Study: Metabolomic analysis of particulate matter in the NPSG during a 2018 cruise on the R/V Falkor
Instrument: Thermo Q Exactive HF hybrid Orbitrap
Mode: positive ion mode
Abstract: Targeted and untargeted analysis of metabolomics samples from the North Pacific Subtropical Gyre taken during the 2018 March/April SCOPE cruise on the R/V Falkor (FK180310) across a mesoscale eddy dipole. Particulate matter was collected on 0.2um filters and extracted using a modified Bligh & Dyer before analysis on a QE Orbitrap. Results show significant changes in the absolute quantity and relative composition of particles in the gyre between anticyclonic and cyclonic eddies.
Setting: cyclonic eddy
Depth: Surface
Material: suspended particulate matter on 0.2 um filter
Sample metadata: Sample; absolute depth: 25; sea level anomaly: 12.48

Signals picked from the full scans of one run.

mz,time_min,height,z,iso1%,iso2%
196.133,15.39,3.3e4,-,-,-
285.133,15.41,3.1e4,-,-,-
204.913,15.42,2.9e5,-,-,-
226.937,15.42,1.9e5,-,-,-
126.103,15.42,1.7e5,-,-,-
202.922,15.42,1.3e5,-,-,-
130.098,15.42,6.7e4,-,-,-
336.326,15.42,4.8e4,-,-,-
123.055,15.42,4.3e4,-,-,-
139.086,15.42,4.0e4,-,-,-
161.133,15.42,3.1e4,-,-,-
262.904,15.42,3.1e4,-,-,-
111.067,15.42,3.0e4,-,-,-
107.050,15.44,3.2e4,-,-,-
100.113,15.47,7.5e4,-,-,-
112.062,15.47,3.4e4,-,-,-
177.055,15.47,3.3e4,-,-,-
221.117,15.47,3.2e4,-,-,-
96.056,15.49,3.4e4,-,-,-
237.987,15.50,3.1e4,-,-,-
383.400,15.55,3.1e4,-,-,-
258.955,15.55,3.1e4,-,-,-
277.111,15.57,5.9e4,-,-,-
241.943,15.57,4.7e4,-,-,-
298.947,15.57,3.4e4,-,-,-
166.071,15.57,3.1e4,-,-,-
313.165,15.58,3.6e4,-,-,-
284.004,15.58,3.6e4,-,-,-
251.164,15.58,3.5e4,-,-,-
170.570,15.63,8.3e4,-,-,-
179.074,15.63,7.7e4,-,-,-
294.191,15.63,6.0e4,-,-,-
256.887,15.63,3.9e4,-,-,-
279.159,15.63,3.7e4,-,-,-
137.133,15.63,3.6e4,-,-,-
383.874,15.63,3.5e4,-,-,-
203.998,15.63,3.1e4,-,-,-
140.079,15.63,3.0e4,-,-,-
282.970,15.65,7.2e4,-,-,-
378.249,15.65,3.6e4,-,-,-
